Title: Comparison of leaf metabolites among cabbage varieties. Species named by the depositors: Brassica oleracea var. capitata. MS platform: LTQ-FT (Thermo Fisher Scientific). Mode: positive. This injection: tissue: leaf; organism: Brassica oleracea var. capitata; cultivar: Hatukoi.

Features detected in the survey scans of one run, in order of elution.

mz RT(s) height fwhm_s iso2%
307.989 5 1.3e4 7 -
812.425 7 2.5e4 7 -
810.840 7 2.1e4 8 -
829.394 7 8.9e3 10 -
378.034 8 4.2e4 6 -
1360.760 13 4.5e4 7 -
269.948 13 2.7e4 9 -
818.396 13 2.5e4 9 -
311.988 13 2.4e4 7 -
1104.707 13 2.3e4 9 -
612.290 13 2.2e4 7 -
608.274 13 2.1e4 7 -
267.949 13 2.0e4 9 -
313.991 13 1.8e4 9 -
609.315 13 1.8e4 14 -
811.442 13 1.8e4 16 -
818.367 13 1.7e4 7 -
1495.776 13 1.4e4 18 -
1080.556 13 1.4e4 16 -
265.951 13 1.3e4 9 -
267.945 13 1.3e4 7 -
1081.222 13 1.2e4 14 -
611.300 13 9.3e3 9 -
607.237 13 8.6e3 6 -
236.176 13 7.5e3 9 -
818.899 16 9.3e3 16 -
1362.272 24 2.7e4 8 -
380.032 24 2.5e4 11 -
312.998 26 3.8e4 8 -
311.999 26 2.3e4 11 -
1101.633 26 1.9e4 18 -
307.989 26 1.7e4 8 -
379.039 26 1.6e4 10 -
1361.717 26 1.1e4 27 -
609.209 26 9.4e3 6 -
1123.651 32 3.9e4 25 -
810.479 32 1.1e4 31 -
834.412 35 3.3e4 8 -
818.398 35 2.9e4 6 -
1102.621 35 2.7e4 17 -
269.948 35 2.6e4 6 -
811.876 35 2.3e4 6 -
1104.712 35 2.1e4 8 -
818.370 35 2.0e4 6 -
267.949 35 1.9e4 6 -
1495.772 35 1.6e4 14 -
265.952 35 1.6e4 10 -
376.028 35 1.6e4 6 -
378.025 35 1.1e4 8 -
1123.054 35 1.1e4 16 -
265.949 35 9.4e3 8 -
570.828 36 2.6e4 21 -
309.986 36 2.0e4 10 -
267.955 36 9.7e3 14 -
641.273 42 5.6e4 6 -
312.998 42 5.5e4 9 -
380.033 42 5.3e4 20 -
1360.763 42 4.8e4 20 -
834.913 42 4.6e4 9 -
534.939 42 4.0e4 18 -
570.327 42 3.3e4 12 -
313.992 42 2.8e4 9 -
269.948 42 2.7e4 7 -
311.987 42 2.6e4 12 -
579.272 42 2.5e4 12 -
640.289 42 2.5e4 12 -
626.347 42 2.5e4 15 -
657.265 42 2.4e4 7 -
309.986 42 2.3e4 6 -
835.415 42 2.3e4 14 -
829.393 42 2.2e4 7 -
608.276 42 2.1e4 7 -
553.598 42 1.6e4 23 -
1080.225 42 1.5e4 14 -
826.413 42 1.5e4 17 -
818.897 42 1.3e4 7 -
1102.778 42 1.3e4 7 -
306.981 42 1.2e4 17 -
623.263 42 1.2e4 18 -
555.310 42 1.1e4 18 -
834.894 42 1.0e4 17 -
236.179 42 9.9e3 11 -
312.001 42 8.9e3 7 -
1218.474 42 8.9e3 12 -
1122.554 42 8.4e3 28 -
1114.556 44 3.5e4 20 -
1080.894 44 1.9e4 10 -
810.983 44 1.3e4 20 -
236.184 54 3.9e4 33 -
236.184 63 3.7e4 7 -
311.001 65 5.7e4 19 -
380.032 65 1.8e4 18 -
310.003 77 3.9e4 15 -
610.306 77 3.4e4 13 -
818.397 77 3.2e4 15 -
608.275 77 2.8e4 13 -
269.948 77 2.8e4 6 -
1495.809 77 2.7e4 13 -
267.949 77 2.4e4 14 -
376.029 77 2.4e4 6 -
1124.724 77 2.3e4 24 -
1080.219 77 2.3e4 15 -
818.368 77 2.1e4 15 -
835.412 77 2.0e4 10 -
1125.540 77 1.7e4 6 -
376.043 77 1.6e4 13 -
1114.974 77 1.3e4 15 -
1103.642 77 1.3e4 10 -
267.953 77 1.2e4 6 -
267.946 77 1.1e4 20 -
818.837 77 1.1e4 17 -
309.010 77 9.6e3 12 -
641.248 77 8.5e3 12 -
551.329 77 7.8e3 15 -
1114.556 79 4.3e4 12 -
570.827 79 3.6e4 10 -
309.986 79 1.8e4 9 -
1115.024 79 8.8e3 12 -
613.277 79 8.7e3 8 -
235.185 80 1.2e4 13 -
609.229 80 9.9e3 17 -
641.272 82 4.9e4 12 -
1101.630 82 4.3e4 12 -
1115.559 82 4.1e4 12 -
307.989 82 3.6e4 9 -
1219.565 82 3.4e4 13 -
535.272 82 3.1e4 7 -
269.948 82 2.8e4 7 -
309.986 82 2.7e4 6 -
657.267 82 2.5e4 13 -
570.326 82 2.4e4 13 -
1116.059 82 2.4e4 15 -
313.992 82 2.2e4 13 -
579.271 82 2.0e4 15 -
810.477 82 1.9e4 9 -
1217.520 82 1.8e4 12 -
608.266 82 1.6e4 12 -
810.980 82 1.5e4 12 -
540.623 82 1.4e4 12 -
1369.265 82 1.3e4 10 -
1360.712 82 1.3e4 10 -
611.301 82 1.1e4 13 -
829.391 82 1.1e4 17 -
645.267 82 1.0e4 10 -
818.879 82 8.2e3 13 -
812.403 82 7.8e3 28 -
380.032 84 5.4e4 12 -
834.411 84 4.3e4 12 -
1104.709 84 2.9e4 13 -
1101.556 84 1.5e4 13 -
1123.054 84 1.5e4 7 -
1081.227 84 1.4e4 12 -
1335.875 84 1.4e4 15 -
1280.561 84 1.1e4 9 -
641.290 84 8.0e3 15 -
818.938 84 7.6e3 10 -
311.988 86 2.1e4 7 -
818.870 86 1.5e4 17 -
312.001 86 1.2e4 10 -
265.951 86 1.1e4 9 -
236.181 86 8.6e3 39 -
265.955 89 2.4e4 22 -
376.034 94 1.9e4 16 -
269.948 94 1.6e4 7 -
1495.800 94 1.4e4 11 -
1081.221 94 1.3e4 7 -
310.994 94 1.3e4 9 -
223.510 94 9.4e3 11 -
811.902 95 2.2e4 9 -
308.997 95 1.4e4 9 -
311.999 95 1.2e4 11 -
1118.646 95 1.1e4 11 -
811.841 95 9.5e3 13 -
265.956 95 9.5e3 14 -
540.612 113 3.6e4 7 -
235.179 115 5.2e4 12 -
811.902 115 1.9e4 6 -
818.370 115 1.1e4 6 -
810.456 122 4.5e4 11 -
610.273 122 3.4e4 22 -
641.272 122 3.3e4 13 -
541.281 122 3.2e4 12 -
308.006 122 3.2e4 23 -
269.948 122 2.5e4 9 -
1102.637 122 2.0e4 19 -
608.275 122 2.0e4 9 -
313.992 122 1.9e4 11 -
309.986 122 1.7e4 11 -
579.271 122 1.5e4 16 -
1080.891 122 1.5e4 19 -
1123.053 122 1.4e4 9 -
1495.797 122 1.1e4 23 -
308.977 122 1.1e4 11 -
829.391 122 9.2e3 17 -
1115.026 122 8.7e3 17 -
265.956 122 8.3e3 24 -
1360.765 123 3.8e4 16 -
380.033 123 3.2e4 16 -
235.183 123 3.0e4 7 -
1115.559 123 2.5e4 11 -
307.989 123 2.4e4 11 -
1123.720 123 2.1e4 130 -
834.411 123 2.0e4 9 -
657.267 123 1.4e4 13 -
1116.059 123 1.3e4 19 -
570.828 123 1.2e4 14 -
818.397 126 1.1e4 27 -
236.184 127 4.0e4 11 -
378.040 127 8.8e3 16 -
811.401 134 5.6e4 21 -
311.988 134 2.5e4 8 -
818.897 134 1.6e4 8 -
818.872 134 1.4e4 19 -
265.951 134 1.4e4 24 -
611.277 134 1.3e4 12 -
611.262 134 1.3e4 10 -
267.948 134 1.2e4 19 -
378.027 134 1.2e4 13 -
657.266 142 1.9e4 7 -
811.903 142 1.6e4 7 -
1101.771 142 1.1e4 8 -
608.267 142 7.6e3 18 -
1360.765 144 3.9e4 7 -
641.272 144 3.8e4 7 -
1101.631 144 3.2e4 8 -
834.410 144 3.2e4 5 -
1114.555 144 3.1e4 7 -
612.290 144 2.2e4 7 -
608.275 144 2.2e4 7 -
579.271 144 1.6e4 7 -
1080.558 144 1.6e4 8 -
818.900 144 1.4e4 9 -
810.979 144 1.1e4 7 -
1217.519 144 1.1e4 7 -
308.977 144 1.1e4 7 -
1101.556 144 8.9e3 8 -
1361.764 157 6.0e4 10 -
235.179 157 5.7e4 15 -
380.032 157 4.0e4 8 -
834.911 157 2.9e4 10 -
608.274 157 2.0e4 18 -
657.266 157 2.0e4 10 -
269.948 157 1.9e4 6 -
309.986 157 1.5e4 19 -
265.952 157 9.6e3 10 -
1123.052 157 8.9e3 19 -
1115.054 160 4.6e4 11 -
311.992 160 2.3e4 11 -
379.039 160 1.9e4 10 -
311.988 160 1.7e4 20 -
1104.708 160 1.5e4 24 -
818.398 160 1.4e4 10 -
1080.219 160 1.3e4 14 -
311.005 160 1.0e4 26 -
810.979 160 8.8e3 29 -
1118.655 160 8.7e3 18 -
223.506 160 8.0e3 14 -
1280.557 160 7.7e3 28 -
642.275 162 1.1e4 22 -
835.413 162 9.6e3 14 -
1360.764 168 5.1e4 8 -
810.339 168 4.7e4 10 -
819.417 168 3.7e4 10 -
641.271 168 3.5e4 10 -
834.410 168 3.4e4 8 -
811.441 168 2.7e4 10 -
626.280 168 2.2e4 19 -
579.271 168 1.7e4 10 -
612.289 168 1.7e4 21 -
1116.058 168 1.5e4 19 -
1362.768 168 1.5e4 10 -
829.392 168 1.4e4 8 -
1220.565 168 9.9e3 18 -
308.005 171 4.3e4 11 -
1217.464 179 8.3e3 11 -
380.032 181 4.9e4 9 -
641.271 181 4.8e4 7 -
834.409 181 4.6e4 7 -
1114.555 181 3.8e4 9 -
269.948 181 3.1e4 7 -
570.827 181 2.4e4 7 -
553.261 181 2.4e4 6 -
818.397 181 2.4e4 9 -
834.910 181 2.2e4 9 -
1495.801 181 2.1e4 7 -
534.936 181 2.1e4 9 -
1080.890 181 2.0e4 7 -
579.270 181 1.8e4 7 -
626.344 181 1.7e4 6 -
657.266 181 1.6e4 9 -
1122.552 181 1.5e4 14 -
829.391 181 1.4e4 7 -
1217.605 181 1.3e4 7 -
1233.552 181 1.2e4 7 -
608.274 181 1.2e4 9 -
265.948 181 1.2e4 7 -
308.977 181 1.1e4 9 -
235.174 181 9.2e3 9 -
223.506 181 9.1e3 11 -
822.412 181 9.0e3 11 -
235.186 181 7.9e3 33 -
311.992 184 2.8e4 12 -
267.946 184 1.0e4 11 -
311.992 191 3.1e4 10 -
311.988 191 2.8e4 10 -
811.877 191 1.9e4 10 -
818.898 191 1.6e4 13 -
1102.619 191 1.4e4 53 -
310.994 191 1.3e4 8 -
378.025 191 1.1e4 10 -
265.949 191 1.1e4 8 -
267.946 191 9.1e3 8 -
236.179 191 8.9e3 10 -
1218.471 191 8.6e3 10 -
811.941 191 8.6e3 13 -
312.000 193 8.3e3 10 -
235.183 197 2.8e4 7 -
235.179 200 4.7e4 7 -
376.032 202 7.6e3 42 -
235.183 208 5.5e4 8 -
1115.057 208 5.1e4 13 -
641.272 208 4.7e4 8 -
819.418 208 4.5e4 8 -
834.410 208 4.4e4 8 -
612.290 208 2.7e4 13 -
1102.637 208 2.6e4 8 -
377.042 208 2.6e4 14 -
1080.558 208 2.2e4 8 -
657.267 208 2.2e4 13 -
309.986 208 2.0e4 8 -
579.271 208 1.9e4 8 -
570.827 208 1.7e4 15 -
1101.555 208 1.5e4 11 -
308.977 208 1.3e4 11 -
376.043 208 1.3e4 15 -
1115.025 208 1.2e4 6 -
235.185 208 1.1e4 8 -
1217.518 208 1.0e4 11 -
381.036 208 9.5e3 8 -
611.270 208 8.5e3 13 -
382.030 208 7.6e3 11 -
610.274 213 5.2e4 13 -
380.032 213 4.9e4 13 -
1114.554 213 4.4e4 13 -
1362.269 213 4.1e4 13 -
834.911 213 3.5e4 13 -
311.988 213 3.3e4 7 -
269.948 213 2.9e4 11 -
570.326 213 2.6e4 13 -
829.388 213 2.2e4 7 -
265.951 213 2.0e4 5 -
642.275 213 2.0e4 9 -
640.287 213 2.0e4 7 -
1080.223 213 1.8e4 16 -
267.945 213 1.6e4 11 -
223.505 213 1.5e4 11 -
819.918 213 1.5e4 13 -
834.357 213 1.4e4 7 -
625.250 213 1.3e4 11 -
1118.688 213 1.1e4 17 -
378.025 213 1.0e4 7 -
1125.613 213 8.9e3 24 -
378.016 213 8.8e3 5 -
265.954 224 3.6e4 16 -
235.182 231 3.6e4 8 -
1114.557 231 3.3e4 9 -
570.326 231 2.3e4 14 -
1116.061 231 1.9e4 8 -
1104.711 231 1.8e4 9 -
376.028 231 1.6e4 9 -
835.414 231 1.5e4 8 -
1080.892 231 1.4e4 9 -
1081.223 231 1.2e4 9 -
378.025 231 1.2e4 8 -
818.869 231 1.1e4 9 -
818.394 231 1.0e4 9 -
310.009 231 1.0e4 16 -
608.276 231 9.9e3 11 -
267.946 231 8.2e3 13 -
309.007 231 8.0e3 13 -
540.613 234 5.7e4 9 -
1123.650 234 3.4e4 15 -
810.339 234 3.3e4 16 -
377.042 234 1.9e4 20 -
307.989 234 1.7e4 11 -
309.986 234 1.5e4 11 -
1217.521 234 9.7e3 34 -
609.220 234 9.2e3 13 -
1118.692 234 7.9e3 9 -
307.989 239 1.3e4 10 -
236.182 242 9.3e3 10 -
312.998 244 1.9e4 10 -
309.000 244 1.3e4 21 -
377.041 244 1.0e4 8 -
235.183 250 2.4e4 18 -
312.000 250 1.0e4 10 -
309.985 252 1.0e4 17 -
1360.766 253 6.0e4 7 -
380.033 253 4.9e4 7 -
641.272 253 4.7e4 7 -
